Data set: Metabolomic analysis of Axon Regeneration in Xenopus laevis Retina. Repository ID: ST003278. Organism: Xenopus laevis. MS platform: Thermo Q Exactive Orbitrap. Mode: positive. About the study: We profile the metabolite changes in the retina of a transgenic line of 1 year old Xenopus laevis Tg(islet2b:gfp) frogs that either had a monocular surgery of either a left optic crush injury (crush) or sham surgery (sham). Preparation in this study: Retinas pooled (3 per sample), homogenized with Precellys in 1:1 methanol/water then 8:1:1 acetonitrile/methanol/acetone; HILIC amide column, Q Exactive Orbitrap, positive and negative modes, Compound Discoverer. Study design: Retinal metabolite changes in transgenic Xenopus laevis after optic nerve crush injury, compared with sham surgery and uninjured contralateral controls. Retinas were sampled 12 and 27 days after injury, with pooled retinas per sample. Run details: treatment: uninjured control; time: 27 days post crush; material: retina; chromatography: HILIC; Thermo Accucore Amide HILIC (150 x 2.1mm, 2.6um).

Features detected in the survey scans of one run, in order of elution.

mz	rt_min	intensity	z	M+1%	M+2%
472.3612	0.40	4.0e5	1	37	-
132.0028	0.40	4.0e5	-	-	-
669.4154	0.40	4.0e5	-	-	-
372.2575	0.40	3.9e5	-	-	-
520.3306	0.40	3.9e5	1	28	-
465.2590	0.40	3.9e5	-	-	-
270.3142	0.40	3.9e5	-	-	-
786.4731	0.40	3.8e5	1	42	-
729.4151	0.40	3.8e5	-	-	-
97.0761	0.40	3.8e5	-	-	-
115.1227	0.40	3.8e5	-	-	-
434.2648	0.40	3.8e5	-	-	-
338.2592	0.40	3.7e5	-	-	-
506.3220	0.40	3.7e5	1	41	32
511.0834	0.40	3.6e5	-	-	-
71.0819	0.40	3.6e5	-	-	-
158.1533	0.40	3.6e5	-	-	-
121.9741	0.40	3.6e5	-	-	-
85.0763	0.40	3.5e5	-	-	-
99.0918	0.40	3.5e5	-	-	-
215.1245	0.40	3.4e5	-	-	-
389.2490	0.40	3.2e5	-	-	-
752.5117	0.40	3.2e5	1	36	-
414.3345	0.40	3.2e5	-	-	-
370.3660	0.40	3.2e5	-	-	-
258.2778	0.40	3.2e5	-	-	-
233.0776	0.40	3.2e5	-	-	-
195.1219	0.40	3.2e5	-	-	-
193.1804	0.40	3.1e5	-	-	-
228.2312	0.40	3.0e5	-	-	-
129.1382	0.40	3.0e5	-	-	-
272.2934	0.40	3.0e5	-	-	-
541.2594	0.40	3.0e5	-	-	-
268.2105	0.40	3.0e5	-	-	-
172.1688	0.40	3.0e5	-	-	-
479.0933	0.40	3.0e5	-	-	-
703.3760	0.40	2.9e5	-	-	-
400.3038	0.40	2.9e5	-	-	-
525.2856	0.40	2.8e5	-	-	-
336.2727	0.40	2.8e5	-	-	-
499.2201	0.40	2.8e5	-	-	-
425.2854	0.40	2.8e5	-	-	-
90.0915	0.40	2.8e5	-	-	-
116.1432	0.40	2.7e5	-	-	-
545.2431	0.40	2.7e5	-	-	-
391.1915	0.40	2.7e5	-	-	-
188.1637	0.40	2.6e5	-	-	-
251.1842	0.40	2.6e5	-	-	-
564.3562	0.40	2.6e5	-	-	-
328.3192	0.40	2.5e5	-	-	-
326.2521	0.40	2.5e5	1	4	-
165.1379	0.40	2.5e5	-	-	-
214.2154	0.40	2.5e5	-	-	-
388.3916	0.40	2.5e5	-	-	-
439.2201	0.40	2.5e5	-	-	-
550.3479	0.40	2.5e5	1	50	-
807.4020	0.40	2.4e5	-	-	-
301.0738	0.40	2.4e5	-	-	-
155.1536	0.40	2.4e5	-	-	-
122.0962	0.40	2.4e5	-	-	-
773.4415	0.40	2.3e5	-	-	-
200.1999	0.40	2.2e5	-	-	-
342.1003	0.40	2.2e5	-	-	-
144.1377	0.40	2.2e5	-	-	-
239.1477	0.40	2.1e5	-	-	-
713.4409	0.40	2.1e5	-	-	-
329.1919	0.40	2.1e5	-	-	-
441.1745	0.40	2.1e5	-	-	-
202.1792	0.40	2.1e5	-	-	-
174.1482	0.40	2.1e5	-	-	-
276.2674	0.40	2.0e5	-	-	-
285.2889	0.40	2.0e5	-	-	-
457.1303	0.40	2.0e5	-	-	-
560.4131	0.40	2.0e5	-	-	-
376.3555	0.40	1.9e5	-	-	-
474.2896	0.40	1.9e5	-	-	-
340.3559	0.40	1.9e5	-	-	-
303.1401	0.40	1.9e5	-	-	-
299.3044	0.40	1.9e5	-	-	-
255.1554	0.40	1.9e5	-	-	-
550.6258	0.40	1.8e5	-	-	-
183.1615	0.40	1.8e5	-	-	-
259.1139	0.40	1.8e5	-	-	-
130.1223	0.40	1.8e5	-	-	-
106.0392	0.40	1.8e5	-	-	-
183.1484	0.40	1.8e5	-	-	-
136.1116	0.40	1.8e5	-	-	-
342.2104	0.40	1.8e5	-	-	-
242.2465	0.40	1.8e5	-	-	-
169.1693	0.40	1.7e5	-	-	-
172.1325	0.40	1.7e5	-	-	-
347.1289	0.40	1.7e5	-	-	-
594.3745	0.40	1.6e5	-	-	-
120.0806	0.40	1.6e5	-	-	-
347.1659	0.40	1.6e5	-	-	-
340.2562	0.40	1.6e5	-	-	-
106.0862	0.40	1.5e5	-	-	-
91.0535	0.40	1.5e5	-	-	-
240.9659	0.40	1.5e5	-	-	-
585.2857	0.40	1.5e5	-	-	-
830.4990	0.40	1.5e5	-	-	-
557.1766	0.40	1.5e5	-	-	-
432.2784	0.41	1.1e6	1	22	-
476.3046	0.41	7.7e5	1	18	-
79.9901	0.41	7.5e5	-	-	-
196.2053	0.41	6.4e5	-	-	-
208.1171	0.41	2.6e5	-	-	-
416.2836	0.41	2.6e5	-	-	-
516.3870	0.41	2.6e5	1	39	-
81.0451	0.41	2.5e5	-	-	-
296.2419	0.41	1.7e5	-	-	-
526.4294	0.41	1.5e5	-	-	-
118.0862	0.55	5.1e5	-	-	-
196.2054	0.55	5.0e5	1	19	-
215.1247	0.55	3.8e5	-	-	-
240.1797	0.55	3.8e5	-	-	-
173.0779	0.55	3.6e5	-	-	-
182.1898	0.55	3.6e5	-	-	-
208.1173	0.55	2.8e5	-	-	-
195.1221	0.55	2.4e5	-	-	-
132.0029	0.55	2.0e5	-	-	-
255.1557	0.55	1.9e5	-	-	-
251.1844	0.55	1.8e5	-	-	-
416.2839	0.55	1.6e5	-	-	-
296.2422	0.55	1.6e5	-	-	-
324.1500	0.57	2.2e6	1	18	-
300.3250	0.57	2.1e6	1	20	-
87.0920	0.57	1.6e6	-	-	-
87.1001	0.57	1.6e6	-	-	-
318.2910	0.57	1.5e6	1	21	29
305.1559	0.57	1.5e6	1	14	-
217.1040	0.57	1.4e6	1	9	-
233.2005	0.57	1.4e6	1	9	-
261.1299	0.57	1.3e6	1	11	-
576.4086	0.57	1.2e6	1	30	-
273.1662	0.57	1.2e6	1	14	-
532.3825	0.57	1.2e6	1	33	-
337.1451	0.57	1.1e6	1	22	-
610.3695	0.57	1.0e6	1	37	39
620.4346	0.57	1.0e6	1	29	4
346.3091	0.57	9.8e5	1	23	-
388.2526	0.57	9.8e5	1	14	-
566.3435	0.57	9.7e5	1	28	29
277.1131	0.57	9.7e5	1	23	-
654.3956	0.57	9.6e5	1	24	23
344.2266	0.57	9.6e5	1	20	-
300.2006	0.57	9.4e5	1	13	-
132.1016	0.57	8.9e5	-	-	-
125.1071	0.57	8.8e5	1	12	-
349.1820	0.57	8.5e5	1	18	-
432.2787	0.57	8.5e5	1	20	-
488.3564	0.57	8.4e5	1	48	-
139.1226	0.57	8.2e5	1	11	-
69.0453	0.57	7.9e5	-	-	-
118.1225	0.57	7.8e5	-	-	-
597.3378	0.57	7.5e5	1	16	-
393.2080	0.57	7.5e5	1	11	-
95.0606	0.57	7.5e5	-	-	-
698.4216	0.57	7.3e5	1	39	33
331.2078	0.57	7.3e5	1	16	-
631.2988	0.57	7.1e5	1	20	34
493.3118	0.57	7.0e5	1	27	-
522.3174	0.57	7.0e5	1	29	45
553.3117	0.57	6.6e5	1	27	-
228.2679	0.57	6.5e5	1	17	-
326.3769	0.57	6.4e5	1	27	-
318.2780	0.57	6.4e5	1	17	-
371.0909	0.57	6.1e5	1	19	-
587.2727	0.57	6.1e5	1	20	41
115.1229	0.57	5.9e5	-	-	-
664.4608	0.57	5.9e5	1	38	-
313.1974	0.57	5.7e5	1	16	-
409.1819	0.57	5.6e5	-	-	-
328.2317	0.57	5.6e5	1	14	-
641.3640	0.57	5.4e5	1	37	-
365.1560	0.57	5.4e5	1	13	-
121.0161	0.57	5.4e5	-	-	-
537.3379	0.57	5.3e5	1	32	-
155.1440	0.57	5.3e5	-	-	-
342.3355	0.57	5.1e5	-	-	-
453.2080	0.57	5.0e5	1	14	-
368.4237	0.57	4.9e5	1	23	-
527.2727	0.57	4.9e5	1	21	47
437.2342	0.57	4.8e5	1	17	-
116.1069	0.57	4.7e5	-	-	-
476.3048	0.57	4.7e5	1	25	-
81.0451	0.57	4.6e5	-	-	-
675.3248	0.57	4.5e5	1	32	28
581.3640	0.57	4.5e5	1	24	-
144.9817	0.57	4.5e5	-	-	-
478.2912	0.57	4.3e5	1	24	25
296.2937	0.57	4.3e5	-	-	-
483.2466	0.57	4.3e5	1	10	37
444.3304	0.57	4.2e5	1	30	-
348.3249	0.57	4.2e5	1	17	-
270.2782	0.57	4.1e5	-	-	-
571.2988	0.57	4.1e5	1	30	33
625.3899	0.57	4.0e5	-	-	-
330.3142	0.57	4.0e5	1	14	-
719.3508	0.57	4.0e5	1	16	-
543.2467	0.57	3.9e5	1	33	38
449.2857	0.57	3.9e5	1	29	-
153.1382	0.57	3.9e5	-	-	-
242.2834	0.57	3.8e5	1	12	-
708.4868	0.57	3.8e5	1	29	-
321.1298	0.57	3.7e5	-	-	-
742.4475	0.57	3.7e5	1	33	34
615.3247	0.57	3.7e5	-	-	-
405.0517	0.57	3.7e5	-	-	-
520.3311	0.57	3.6e5	1	23	-
509.2859	0.57	3.6e5	1	40	-
203.1748	0.57	3.5e5	-	-	-
314.3041	0.57	3.5e5	-	-	-
685.3903	0.57	3.3e5	1	54	-
81.9882	0.57	3.2e5	-	-	-
312.2885	0.57	3.2e5	-	-	-
308.2421	0.57	3.2e5	-	-	-
729.4164	0.57	3.2e5	-	-	-
277.1039	0.57	3.1e5	-	-	-
130.1588	0.57	3.1e5	-	-	-
497.2338	0.57	3.1e5	-	-	-
495.0887	0.57	3.1e5	-	-	-
372.2578	0.57	3.0e5	-	-	-
91.0544	0.57	3.0e5	-	-	-
302.2831	0.57	2.9e5	-	-	-
233.0778	0.57	2.9e5	-	-	-
366.2908	0.57	2.9e5	1	23	32
506.3227	0.57	2.8e5	1	38	22
472.3617	0.57	2.8e5	1	27	-
212.1485	0.57	2.7e5	-	-	-
100.1122	0.57	2.7e5	-	-	-
123.0789	0.57	2.7e5	-	-	-
338.2595	0.57	2.6e5	-	-	-
659.3506	0.57	2.6e5	-	-	-
312.3613	0.57	2.6e5	-	-	-
481.2600	0.57	2.6e5	-	-	-
114.1276	0.57	2.5e5	-	-	-
270.3144	0.57	2.5e5	-	-	-
119.1178	0.57	2.4e5	-	-	-
465.2596	0.57	2.4e5	-	-	-
374.3405	0.57	2.4e5	-	-	-
763.3773	0.57	2.3e5	-	-	-
141.1382	0.57	2.3e5	-	-	-
387.0856	0.57	2.3e5	1	41	-
479.0940	0.57	2.3e5	-	-	-
313.3200	0.57	2.3e5	1	33	-
391.1921	0.57	2.2e5	-	-	-
752.5124	0.57	2.2e5	1	27	-
146.9799	0.57	2.1e5	-	-	-
127.1227	0.57	2.1e5	-	-	-
350.1655	0.57	2.1e5	-	-	-
158.1535	0.57	2.1e5	-	-	-
111.0917	0.57	2.1e5	-	-	-
202.1795	0.57	2.1e5	-	-	-
368.3510	0.57	2.0e5	-	-	-
129.1384	0.57	2.0e5	-	-	-
703.3769	0.57	2.0e5	-	-	-
434.2653	0.57	2.0e5	-	-	-
439.2206	0.57	1.9e5	-	-	-
499.2205	0.57	1.9e5	-	-	-
786.4738	0.57	1.9e5	1	27	36
71.0820	0.57	1.9e5	-	-	-
354.2836	0.57	1.9e5	-	-	-
342.1006	0.57	1.9e5	-	-	-
462.2963	0.57	1.9e5	1	39	19
541.2607	0.57	1.8e5	-	-	-
336.2731	0.57	1.8e5	-	-	-
389.2494	0.57	1.8e5	-	-	-
511.0839	0.57	1.8e5	-	-	-
101.1075	0.57	1.8e5	-	-	-
516.3876	0.57	1.7e5	1	28	-
669.4154	0.57	1.7e5	-	-	-
340.3197	0.57	1.7e5	-	-	-
268.2109	0.57	1.7e5	-	-	-
254.2833	0.57	1.6e5	-	-	-
160.1327	0.57	1.6e5	-	-	-
564.3569	0.57	1.6e5	-	-	-
239.1480	0.57	1.6e5	-	-	-
340.3926	0.57	1.6e5	-	-	-
525.2860	0.57	1.6e5	-	-	-
329.1923	0.57	1.6e5	-	-	-
228.2315	0.57	1.5e5	-	-	-
86.0967	0.59	2.1e6	-	-	-
279.0924	0.71	5.2e5	1	18	-
352.1812	0.71	5.0e5	1	27	-
324.1501	0.71	1.9e5	1	22	-
79.9901	0.71	1.5e5	-	-	-
74.0969	0.74	1.8e6	-	-	-
105.1105	0.74	1.6e5	-	-	-
86.0968	0.76	1.6e6	-	-	-
146.1171	0.76	2.9e5	-	-	-
86.0967	0.85	7.5e5	-	-	-
125.1071	0.92	2.2e6	1	8	-
346.3091	0.92	2.0e6	1	16	-
277.1131	0.92	1.9e6	1	17	-
132.1016	0.92	1.9e6	-	-	-
139.1226	0.92	1.8e6	-	-	-
118.1225	0.92	1.8e6	-	-	-
81.0452	0.92	1.5e6	-	-	-
349.1819	0.92	1.5e6	1	18	-
228.2678	0.92	1.4e6	1	18	-
331.2078	0.92	1.4e6	1	12	-
155.1440	0.92	1.3e6	-	-	-
326.3768	0.92	1.2e6	1	27	-
123.0790	0.92	1.2e6	-	-	-
196.2053	0.92	1.2e6	1	11	-
100.1123	0.92	1.1e6	-	-	-
597.3377	0.92	1.1e6	1	28	-
313.1973	0.92	1.1e6	-	-	-
318.2780	0.92	1.0e6	1	21	-
203.1748	0.92	1.0e6	-	-	-
631.2987	0.92	9.9e5	1	24	31
664.4604	0.92	9.9e5	1	35	-
371.0909	0.92	9.7e5	1	27	-
393.2079	0.92	9.7e5	1	16	-
342.3354	0.92	9.7e5	1	25	-
493.3117	0.92	9.5e5	1	29	-
553.3117	0.92	9.0e5	1	26	-
587.2726	0.92	8.9e5	1	37	38
153.1382	0.92	8.8e5	-	-	-
296.2936	0.92	8.8e5	-	-	-
270.2782	0.92	8.5e5	1	16	-
130.1588	0.92	8.5e5	-	-	-
144.9817	0.92	8.4e5	-	-	-
312.2884	0.92	8.3e5	-	-	-
321.1298	0.92	8.2e5	1	35	-
478.2913	0.92	8.1e5	-	-	-
97.0762	0.92	7.8e5	-	-	-
111.0917	0.92	7.7e5	-	-	-
409.1819	0.92	7.7e5	1	19	-
527.2728	0.92	7.6e5	1	29	-
537.3378	0.92	7.4e5	1	32	-
212.1485	0.92	7.1e5	-	-	-
141.1382	0.92	7.0e5	-	-	-
279.0832	0.92	7.0e5	1	23	-
641.3639	0.92	6.9e5	1	37	-
101.1075	0.92	6.8e5	-	-	-
314.3041	0.92	6.4e5	1	21	-
119.1178	0.92	6.4e5	-	-	-
453.2079	0.92	6.2e5	1	20	-
675.3247	0.92	6.2e5	1	37	49
581.3639	0.92	5.8e5	1	26	-
543.2464	0.92	5.7e5	1	33	32
708.4865	0.92	5.6e5	-	-	-
437.2342	0.92	5.5e5	1	32	-
685.3900	0.92	5.5e5	1	40	-
94.0654	0.92	5.5e5	-	-	-
330.3142	0.92	5.4e5	-	-	-
302.2832	0.92	5.4e5	1	23	-
90.9769	0.92	5.4e5	-	-	-
81.9882	0.92	5.3e5	-	-	-
571.2986	0.92	5.3e5	1	28	26
106.0652	0.92	5.1e5	-	-	-
374.3403	0.92	4.9e5	1	26	-
719.3507	0.92	4.9e5	1	37	38
612.3662	0.92	4.8e5	1	35	-
108.0808	0.92	4.8e5	-	-	-
615.3248	0.92	4.6e5	1	34	30
71.0735	0.92	4.6e5	-	-	-
520.3307	0.92	4.6e5	-	-	-
90.0916	0.92	4.5e5	-	-	-
114.1276	0.92	4.4e5	-	-	-
495.0886	0.92	4.3e5	1	40	-
158.1535	0.92	4.0e5	-	-	-
129.1383	0.92	4.0e5	-	-	-
146.9799	0.92	3.9e5	-	-	-
85.0764	0.92	3.9e5	-	-	-
625.3898	0.92	3.9e5	1	36	-
656.3913	0.92	3.8e5	1	35	-
91.0544	0.92	3.8e5	-	-	-
699.4250	0.92	3.7e5	-	-	-
368.3509	0.92	3.6e5	-	-	-
479.0938	0.92	3.4e5	-	-	-
752.5127	0.92	3.4e5	-	-	-
144.1379	0.92	3.4e5	-	-	-
389.2560	0.92	3.4e5	-	-	-
550.3485	0.92	3.3e5	-	-	-
193.1806	0.92	3.2e5	-	-	-
700.4178	0.92	3.2e5	-	-	-
659.3507	0.92	2.9e5	1	37	-
541.2601	0.92	2.9e5	-	-	-
155.1537	0.92	2.7e5	-	-	-
389.2493	0.92	2.7e5	-	-	-
773.4420	0.92	2.2e5	-	-	-
174.1483	0.92	2.1e5	-	-	-
136.1117	0.92	2.0e5	-	-	-
484.2499	0.92	2.0e5	-	-	-
474.2898	0.92	1.8e5	-	-	-
368.2879	0.92	1.6e5	-	-	-
183.1487	0.92	1.6e5	-	-	-
576.4085	0.94	2.0e6	1	32	6
488.3563	0.94	1.5e6	1	31	-
522.3173	0.94	1.3e6	1	29	32
116.1069	0.94	1.1e6	-	-	-
365.1559	0.94	9.7e5	1	17	-
368.4237	0.94	7.7e5	1	25	-
348.3247	0.94	7.1e5	-	-	-
472.3615	0.94	7.0e5	1	36	-
233.0778	0.94	5.9e5	-	-	-
160.1327	0.94	5.7e5	-	-	-
